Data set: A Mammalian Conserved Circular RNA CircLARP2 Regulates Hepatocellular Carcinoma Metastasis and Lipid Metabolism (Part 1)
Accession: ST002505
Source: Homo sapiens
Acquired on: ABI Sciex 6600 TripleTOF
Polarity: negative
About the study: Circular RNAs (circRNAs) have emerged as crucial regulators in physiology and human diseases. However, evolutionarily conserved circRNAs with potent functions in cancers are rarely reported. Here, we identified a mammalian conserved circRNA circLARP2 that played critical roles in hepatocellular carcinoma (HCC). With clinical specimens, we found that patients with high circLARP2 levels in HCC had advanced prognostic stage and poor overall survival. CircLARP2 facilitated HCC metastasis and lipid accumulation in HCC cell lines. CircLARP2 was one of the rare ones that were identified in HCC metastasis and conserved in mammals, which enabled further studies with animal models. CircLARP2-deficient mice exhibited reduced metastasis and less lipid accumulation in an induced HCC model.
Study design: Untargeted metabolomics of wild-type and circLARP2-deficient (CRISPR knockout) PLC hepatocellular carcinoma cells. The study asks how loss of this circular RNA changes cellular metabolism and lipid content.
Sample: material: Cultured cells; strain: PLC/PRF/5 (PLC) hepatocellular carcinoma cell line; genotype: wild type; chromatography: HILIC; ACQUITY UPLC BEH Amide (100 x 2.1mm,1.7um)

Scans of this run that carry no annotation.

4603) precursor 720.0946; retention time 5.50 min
Product m/z | 141.0154 | 223.0148 | 225.9981 | 310.0687 | 392.0844 | 415.0567 | 474.9548 | 497.0459 | 556.9284 | 638.9580
Relative intensity | 40 | 40 | 20 | 40 | 100 | 40 | 40 | 40 | 40 | 40

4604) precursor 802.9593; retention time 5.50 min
Product m/z | 141.0171 | 223.0211 | 392.0872 | 474.0855 | 475.0497 | 497.0428 | 497.0522 | 556.9384 | 638.9296 | 720.9392
Relative intensity | 50 | 50 | 50 | 50 | 50 | 50 | 100 | 75 | 100 | 75

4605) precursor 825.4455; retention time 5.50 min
Product m/z | 59.0133 | 141.0238 | 252.0461 | 305.0074 | 328.9695 | 416.0449 | 498.0520 | 822.8206 | 822.8650 | 825.4345
Relative intensity | 4 | 4 | 2 | 2 | 2 | 4 | 4 | 4 | 4 | 100

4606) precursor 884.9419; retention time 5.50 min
Product m/z | 141.0204 | 579.0359 | 598.9435 | 638.9296 | 661.0535 | 680.9518 | 720.9203 | 802.9384 | 802.9662 | 825.4345
Relative intensity | 12 | 12 | 12 | 24 | 12 | 12 | 35 | 30 | 30 | 100

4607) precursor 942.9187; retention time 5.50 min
Product m/z | 59.0144 | 141.0121 | 598.9297 | 614.9745 | 680.9555 | 696.9768 | 762.9482 | 778.9244 | 778.9872 | 860.9753
Relative intensity | 22 | 22 | 30 | 30 | 60 | 88 | 65 | 37 | 100 | 30

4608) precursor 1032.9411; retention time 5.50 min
Product m/z | 141.0154 | 223.0190 | 387.0121 | 387.0287 | 614.9780 | 786.9056 | 868.8724 | 868.9221 | 950.9000 | 950.9477
Relative intensity | 62 | 15 | 31 | 15 | 15 | 46 | 31 | 100 | 86 | 83

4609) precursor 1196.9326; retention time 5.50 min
Product m/z | 91.9553 | 141.0137 | 305.0221 | 388.0217 | 950.9347 | 1032.9387 | 1032.9884 | 1114.8969 | 1114.9625 | 1196.9481
Relative intensity | 8 | 33 | 8 | 8 | 33 | 33 | 16 | 68 | 41 | 100

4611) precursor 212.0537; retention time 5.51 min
Product m/z | 59.0144 | 66.0324 | 78.9609 | 78.9659 | 84.0433 | 86.0297 | 128.0382 | 130.0542 | 130.0799 | 130.0911
Relative intensity | 5 | 5 | 10 | 10 | 10 | 14 | 43 | 100 | 14 | 19

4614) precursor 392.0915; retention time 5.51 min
Product m/z | 59.0133 | 128.0382 | 130.0478 | 130.0879 | 141.0238 | 145.9943 | 146.0843 | 211.9973 | 212.0566 | 228.0899
Relative intensity | 15 | 15 | 59 | 22 | 15 | 7 | 100 | 7 | 22 | 29

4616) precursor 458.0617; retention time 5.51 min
Product m/z | 59.0154 | 108.0115 | 130.0510 | 130.0847 | 141.0188 | 190.0142 | 212.0525 | 212.0893 | 213.0542 | 294.0475
Relative intensity | 8 | 5 | 88 | 10 | 30 | 6 | 100 | 27 | 8 | 5

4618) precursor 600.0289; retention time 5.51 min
Product m/z | 59.0122 | 108.0174 | 141.0188 | 146.0792 | 190.0123 | 223.0169 | 228.0857 | 272.0105 | 305.0123 | 354.0175
Relative intensity | 9 | 9 | 100 | 13 | 52 | 47 | 13 | 13 | 24 | 18

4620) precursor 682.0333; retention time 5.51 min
Product m/z | 141.0137 | 190.0123 | 212.0525 | 212.0893 | 223.0211 | 272.0152 | 294.0523 | 305.0344 | 354.0175 | 387.0287
Relative intensity | 83 | 39 | 52 | 16 | 100 | 21 | 16 | 54 | 21 | 34

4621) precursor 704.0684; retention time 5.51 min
Product m/z | 141.0154 | 212.0566 | 223.0148 | 294.0523 | 305.0074 | 354.0122 | 376.0558 | 377.0729 | 387.0232 | 458.0631
Relative intensity | 40 | 100 | 10 | 48 | 17 | 10 | 74 | 10 | 14 | 49

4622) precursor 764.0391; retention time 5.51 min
Product m/z | 141.0171 | 212.0484 | 223.0148 | 294.0547 | 305.0245 | 354.0175 | 376.0558 | 387.0204 | 436.0089 | 458.0691
Relative intensity | 76 | 29 | 38 | 29 | 100 | 48 | 48 | 78 | 38 | 38

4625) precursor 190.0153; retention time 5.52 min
Product m/z | 63.9617 | 64.9692 | 108.0116 | 130.0495
Relative intensity | 100 | 9 | 9 | 6

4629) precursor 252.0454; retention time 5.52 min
Product m/z | 59.0133 | 88.0406
Relative intensity | 14 | 100

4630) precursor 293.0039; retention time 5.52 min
Product m/z | 78.9585 | 88.0393 | 96.9683 | 138.9789 | 211.0002
Relative intensity | 23 | 27 | 5 | 24 | 100

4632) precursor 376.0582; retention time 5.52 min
Product m/z | 59.0166 | 88.0406 | 130.0495 | 130.0896 | 141.0155 | 211.0022 | 212.0076 | 212.0506
Relative intensity | 6 | 5 | 100 | 8 | 5 | 15 | 5 | 29

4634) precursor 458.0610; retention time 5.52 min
Product m/z | 59.0155 | 88.0406 | 130.0495 | 141.0172 | 170.0450 | 199.0702 | 212.0547 | 212.0874
Relative intensity | 6 | 17 | 58 | 29 | 44 | 23 | 100 | 5

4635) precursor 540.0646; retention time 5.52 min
Product m/z | 130.0479 | 141.0172 | 212.0526 | 212.0874 | 294.0598
Relative intensity | 30 | 17 | 100 | 6 | 5

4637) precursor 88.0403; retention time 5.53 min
Product m/z | 45.0026
Relative intensity | 100

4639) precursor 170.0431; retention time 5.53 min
Product m/z | 59.0144 | 88.0406
Relative intensity | 12 | 100

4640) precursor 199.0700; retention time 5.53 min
Product m/z | 88.0406
Relative intensity | 100

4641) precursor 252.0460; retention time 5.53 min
Product m/z | 59.0133 | 88.0406
Relative intensity | 16 | 100

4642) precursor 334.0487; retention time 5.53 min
Product m/z | 59.0133 | 88.0393 | 141.0172 | 170.0432
Relative intensity | 16 | 100 | 6 | 16

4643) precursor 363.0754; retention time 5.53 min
Product m/z | 88.0406 | 170.0432 | 199.0702
Relative intensity | 100 | 15 | 13

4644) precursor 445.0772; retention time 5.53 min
Product m/z | 59.0133 | 88.0406 | 141.0172 | 170.0413 | 199.0702
Relative intensity | 4 | 64 | 13 | 100 | 68

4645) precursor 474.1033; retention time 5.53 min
Product m/z | 88.0419 | 170.0413 | 199.0702
Relative intensity | 30 | 48 | 100

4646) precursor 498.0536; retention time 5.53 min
Product m/z | 59.0155 | 88.0393 | 141.0188 | 170.0413 | 199.0682 | 252.0485
Relative intensity | 5 | 20 | 36 | 100 | 26 | 5

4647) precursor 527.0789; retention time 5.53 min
Product m/z | 88.0419 | 141.0172 | 170.0432 | 199.0722 | 252.0463 | 281.0697
Relative intensity | 20 | 18 | 100 | 37 | 5 | 4

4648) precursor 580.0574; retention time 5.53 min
Product m/z | 88.0380 | 141.0155 | 170.0395 | 199.0682 | 223.0170 | 252.0485 | 305.0297 | 334.0430 | 387.0345
Relative intensity | 7 | 45 | 100 | 17 | 11 | 17 | 6 | 13 | 5

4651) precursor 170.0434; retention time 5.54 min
Product m/z | 59.0133 | 88.0392
Relative intensity | 13 | 100

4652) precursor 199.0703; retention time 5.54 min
Product m/z | 88.0392
Relative intensity | 100

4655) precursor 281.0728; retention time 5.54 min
Product m/z | 88.0392
Relative intensity | 100

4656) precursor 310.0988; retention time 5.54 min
Product m/z | 88.0405 | 199.0681
Relative intensity | 100 | 5

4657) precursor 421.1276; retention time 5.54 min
Product m/z | 88.0405 | 199.0701
Relative intensity | 100 | 96

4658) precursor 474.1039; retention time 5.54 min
Product m/z | 88.0419 | 170.0430 | 199.0701
Relative intensity | 45 | 37 | 100

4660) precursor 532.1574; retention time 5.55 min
Product m/z | 88.0405 | 199.0681
Relative intensity | 13 | 100

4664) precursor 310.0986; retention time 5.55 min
Product m/z | 88.0405 | 199.0701
Relative intensity | 100 | 6

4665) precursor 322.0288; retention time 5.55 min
Product m/z | 78.9585 | 88.0392 | 138.9771 | 199.0721 | 210.9980
Relative intensity | 18 | 37 | 8 | 5 | 100

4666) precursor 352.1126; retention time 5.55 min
Product m/z | 78.9585 | 88.0392 | 112.0484 | 130.0494 | 199.0721 | 210.9980 | 241.0156 | 241.0854
Relative intensity | 4 | 100 | 4 | 59 | 13 | 11 | 5 | 12

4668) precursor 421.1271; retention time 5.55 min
Product m/z | 88.0405 | 199.0701
Relative intensity | 100 | 96

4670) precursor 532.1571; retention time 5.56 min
Product m/z | 88.0405 | 199.0681
Relative intensity | 10 | 100

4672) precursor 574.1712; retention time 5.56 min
Product m/z | 88.0419 | 130.0574 | 199.0681 | 241.0833 | 310.1009 | 352.1165
Relative intensity | 13 | 8 | 100 | 63 | 4 | 5

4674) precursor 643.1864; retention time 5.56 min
Product m/z | 88.0432 | 199.0701 | 310.0934 | 421.1276
Relative intensity | 5 | 100 | 17 | 15

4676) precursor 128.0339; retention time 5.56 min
Product m/z | 44.9988 | 45.9939 | 88.0444
Relative intensity | 12 | 12 | 100

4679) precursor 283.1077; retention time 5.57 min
Product m/z | 88.0405 | 112.0498 | 130.0589
Relative intensity | 100 | 4 | 6

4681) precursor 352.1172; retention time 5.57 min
Product m/z | 88.0405 | 130.0621 | 199.0699 | 210.9999 | 241.0831
Relative intensity | 100 | 35 | 13 | 6 | 7

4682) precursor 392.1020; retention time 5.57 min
Product m/z | 88.0405 | 130.0638 | 170.0411 | 199.0680
Relative intensity | 100 | 7 | 9 | 40

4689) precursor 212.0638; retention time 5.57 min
Product m/z | 78.9584 | 88.0418 | 130.0525
Relative intensity | 5 | 100 | 7

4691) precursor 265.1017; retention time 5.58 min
Product m/z | 42.0012 | 59.0165 | 88.0405 | 93.0472 | 96.9627 | 109.0420 | 112.0513 | 127.0543 | 137.0293 | 154.0584
Relative intensity | 13 | 49 | 100 | 13 | 13 | 27 | 91 | 33 | 13 | 20

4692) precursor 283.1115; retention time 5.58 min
Product m/z | 88.0405 | 130.0589
Relative intensity | 100 | 6

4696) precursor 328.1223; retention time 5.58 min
Product m/z | 74.0273 | 85.0290 | 87.0531 | 88.0418 | 89.0414 | 130.0589 | 131.0463 | 135.0332 | 153.0312 | 175.0726
Relative intensity | 20 | 7 | 7 | 50 | 9 | 7 | 100 | 7 | 7 | 27

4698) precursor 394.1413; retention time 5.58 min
Product m/z | 88.0392 | 112.0498 | 130.0605 | 152.0420 | 199.0699 | 210.9999 | 241.0133 | 241.0940 | 283.0989 | 283.1178
Relative intensity | 100 | 16 | 77 | 4 | 20 | 12 | 5 | 27 | 12 | 6

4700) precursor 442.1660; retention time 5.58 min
Product m/z | 71.0121 | 85.0290 | 88.0405 | 89.0228 | 95.0147 | 113.0232 | 130.0605 | 143.0331 | 161.0459 | 283.1107
Relative intensity | 12 | 6 | 100 | 17 | 5 | 93 | 64 | 4 | 20 | 5

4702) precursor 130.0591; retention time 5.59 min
Product m/z | 41.0163 | 88.0418
Relative intensity | 78 | 100

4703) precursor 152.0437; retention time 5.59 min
Product m/z | 41.0154 | 45.9958 | 88.0392
Relative intensity | 67 | 7 | 100

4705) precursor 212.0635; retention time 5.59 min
Product m/z | 88.0405
Relative intensity | 100

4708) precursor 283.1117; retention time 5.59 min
Product m/z | 88.0405 | 130.0606
Relative intensity | 100 | 6

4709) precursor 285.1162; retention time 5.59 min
Product m/z | 88.0405 | 89.0427 | 90.0466 | 112.0514 | 130.0638
Relative intensity | 100 | 9 | 10 | 7 | 9

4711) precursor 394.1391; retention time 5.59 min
Product m/z | 88.0392 | 112.0543 | 130.0606 | 199.0700 | 241.0897 | 283.1132
Relative intensity | 100 | 11 | 67 | 16 | 21 | 9

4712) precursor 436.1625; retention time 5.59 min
Product m/z | 88.0405 | 112.0543 | 130.0606 | 152.0472 | 199.0680 | 223.0798 | 241.0876 | 265.0980 | 283.1132
Relative intensity | 77 | 10 | 100 | 8 | 9 | 9 | 64 | 13 | 51

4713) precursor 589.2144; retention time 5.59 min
Product m/z | 88.0418 | 130.0606 | 223.0735 | 241.0854 | 265.1003 | 283.1132
Relative intensity | 22 | 29 | 5 | 29 | 9 | 100

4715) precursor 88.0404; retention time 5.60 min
Product m/z | 40.0190 | 42.0386 | 45.0007 | 71.0169 | 86.0257
Relative intensity | 33 | 67 | 100 | 33 | 33

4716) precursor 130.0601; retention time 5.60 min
Product m/z | 41.0145 | 88.0405
Relative intensity | 100 | 86

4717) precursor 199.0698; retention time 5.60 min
Product m/z | 88.0392
Relative intensity | 100

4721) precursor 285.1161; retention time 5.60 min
Product m/z | 88.0405 | 89.0454 | 90.0426 | 130.0478
Relative intensity | 100 | 17 | 25 | 9

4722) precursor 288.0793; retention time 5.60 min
Product m/z | 75.0074 | 88.0418 | 117.0196 | 135.0283
Relative intensity | 49 | 7 | 7 | 100

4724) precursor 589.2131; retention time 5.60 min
Product m/z | 88.0405 | 130.0638 | 149.0474 | 241.0876 | 265.1003 | 283.1108
Relative intensity | 7 | 18 | 4 | 37 | 7 | 100

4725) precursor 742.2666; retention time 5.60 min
Product m/z | 130.0638 | 241.0897 | 265.1026 | 283.1132 | 436.1643 | 437.1567
Relative intensity | 7 | 10 | 5 | 100 | 40 | 6

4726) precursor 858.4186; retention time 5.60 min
Product m/z | 130.0606 | 283.1061 | 436.1701 | 784.3809 | 814.3780 | 828.3961 | 840.3859 | 855.6976 | 858.4208
Relative intensity | 1 | 6 | 2 | 1 | 3 | 1 | 1 | 1 | 100

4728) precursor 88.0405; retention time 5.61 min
Product m/z | 42.0331 | 42.0395 | 44.9988 | 88.0379
Relative intensity | 25 | 50 | 50 | 100

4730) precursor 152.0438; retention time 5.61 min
Product m/z | 41.0163 | 86.0180 | 86.0271
Relative intensity | 100 | 7 | 7

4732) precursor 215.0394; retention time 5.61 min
Product m/z | 61.9881 | 88.0406
Relative intensity | 100 | 32

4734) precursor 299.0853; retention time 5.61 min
Product m/z | 88.0392 | 130.0607
Relative intensity | 100 | 6

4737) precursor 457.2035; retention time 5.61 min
Product m/z | 113.0233 | 114.0173 | 130.0591 | 131.0416 | 158.0960 | 200.1004 | 212.0730 | 300.1752 | 342.1736 | 457.2065
Relative intensity | 10 | 10 | 8 | 13 | 8 | 13 | 8 | 10 | 100 | 56

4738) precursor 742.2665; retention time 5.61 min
Product m/z | 88.0406 | 130.0623 | 241.0920 | 283.1133 | 284.1166 | 342.1710 | 436.1674
Relative intensity | 5 | 10 | 8 | 100 | 5 | 5 | 72

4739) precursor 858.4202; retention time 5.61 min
Product m/z | 283.1062 | 436.1615 | 814.3943 | 828.4086 | 858.4170
Relative intensity | 5 | 3 | 3 | 1 | 100

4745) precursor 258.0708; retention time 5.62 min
Product m/z | 45.0007 | 56.9951 | 75.0050 | 75.0135 | 88.0379 | 89.0467 | 105.0199 | 135.0316
Relative intensity | 5 | 5 | 11 | 7 | 30 | 5 | 100 | 7

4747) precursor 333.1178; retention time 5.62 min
Product m/z | 59.0133 | 72.0079 | 78.9859 | 88.0406 | 130.0639 | 135.0267 | 155.0508 | 180.0362 | 180.0701 | 202.0490
Relative intensity | 5 | 5 | 12 | 100 | 10 | 5 | 5 | 7 | 22 | 15

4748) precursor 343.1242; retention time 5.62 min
Product m/z | 41.0136 | 74.0274 | 88.0300 | 88.0419 | 89.0202 | 115.0519 | 116.0700 | 118.0540 | 130.0655 | 180.0569
Relative intensity | 6 | 38 | 12 | 55 | 6 | 6 | 6 | 100 | 18 | 12

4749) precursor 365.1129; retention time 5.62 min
Product m/z | 88.0419 | 112.0529 | 130.0607 | 152.0456 | 199.0681 | 223.0841 | 241.0942 | 283.1109
Relative intensity | 100 | 12 | 52 | 4 | 5 | 4 | 7 | 4

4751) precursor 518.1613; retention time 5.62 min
Product m/z | 71.0122 | 88.0379 | 89.0255 | 113.0218 | 130.0623 | 161.0442 | 212.0607 | 241.0898 | 265.1027 | 283.1109
Relative intensity | 14 | 38 | 17 | 100 | 67 | 22 | 18 | 27 | 14 | 64

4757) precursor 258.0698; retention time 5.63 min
Product m/z | 44.9988 | 57.0003 | 59.0132 | 75.0123 | 88.0431 | 105.0183 | 112.0528 | 135.0282
Relative intensity | 5 | 5 | 5 | 12 | 28 | 100 | 5 | 7

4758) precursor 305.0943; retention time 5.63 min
Product m/z | 41.0171 | 59.0154 | 88.0418 | 105.0154 | 105.0270 | 141.0153 | 152.0437
Relative intensity | 5 | 100 | 15 | 7 | 5 | 29 | 5

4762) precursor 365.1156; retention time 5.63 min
Product m/z | 41.0153 | 59.0154 | 88.0405 | 112.0542 | 130.0621 | 152.0419 | 170.0429 | 199.0659 | 223.0817 | 241.0961
Relative intensity | 4 | 4 | 100 | 10 | 61 | 16 | 4 | 11 | 4 | 9

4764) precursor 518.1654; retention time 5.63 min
Product m/z | 88.0391 | 112.0513 | 130.0637 | 152.0419 | 170.0465 | 212.0625 | 223.0901 | 241.0983 | 265.0955 | 283.1106
Relative intensity | 55 | 11 | 100 | 11 | 11 | 28 | 11 | 33 | 11 | 87

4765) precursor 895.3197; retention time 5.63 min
Product m/z | 130.0557 | 212.0666 | 241.0917 | 265.1024 | 283.1130 | 589.1790 | 589.2131 | 895.3251
Relative intensity | 4 | 4 | 11 | 6 | 100 | 4 | 25 | 9

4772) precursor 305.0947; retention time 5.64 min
Product m/z | 41.0144 | 59.0154 | 88.0378 | 141.0170 | 152.0419
Relative intensity | 4 | 100 | 4 | 25 | 8

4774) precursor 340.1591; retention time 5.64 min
Product m/z | 88.0405 | 130.0493 | 130.0621 | 145.0991 | 159.0797 | 187.1121 | 209.0876
Relative intensity | 89 | 8 | 15 | 15 | 11 | 100 | 15

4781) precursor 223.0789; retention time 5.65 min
Product m/z | 59.0143
Relative intensity | 100

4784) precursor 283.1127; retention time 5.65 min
Product m/z | 88.0405 | 130.0605
Relative intensity | 100 | 6

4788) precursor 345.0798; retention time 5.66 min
Product m/z | 59.0154 | 71.0168 | 88.0378 | 89.0281 | 101.0266 | 105.0212 | 141.0119 | 145.0568 | 145.0670 | 152.0385
Relative intensity | 69 | 12 | 30 | 30 | 12 | 100 | 18 | 18 | 18 | 18

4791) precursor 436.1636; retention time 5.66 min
Product m/z | 88.0391 | 112.0528 | 130.0621 | 152.0471 | 199.0679 | 199.1036 | 223.0859 | 241.0874 | 265.0978 | 283.1130
Relative intensity | 78 | 10 | 100 | 8 | 6 | 7 | 8 | 81 | 11 | 70

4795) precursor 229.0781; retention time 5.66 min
Product m/z | 74.0261 | 88.0378 | 118.0493
Relative intensity | 100 | 25 | 50

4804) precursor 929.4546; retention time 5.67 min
Product m/z | 164.0699 | 164.0843 | 179.0381 | 260.1089 | 261.0911 | 343.1357 | 361.1541 | 885.4344 | 899.4460 | 929.4521
Relative intensity | 10 | 2 | 2 | 6 | 4 | 4 | 4 | 4 | 4 | 100

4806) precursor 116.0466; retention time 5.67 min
Product m/z | 40.0083 | 41.0163 | 55.0317 | 74.0298
Relative intensity | 23 | 60 | 32 | 100

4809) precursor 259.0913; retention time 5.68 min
Product m/z | 74.0261 | 118.0493
Relative intensity | 100 | 97

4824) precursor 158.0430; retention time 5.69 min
Product m/z | 59.0165 | 60.0181 | 61.9891 | 72.9937 | 74.0285
Relative intensity | 100 | 100 | 100 | 33 | 67

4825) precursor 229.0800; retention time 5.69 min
Product m/z | 74.0249 | 88.0431 | 118.0524 | 145.0991
Relative intensity | 100 | 9 | 19 | 4
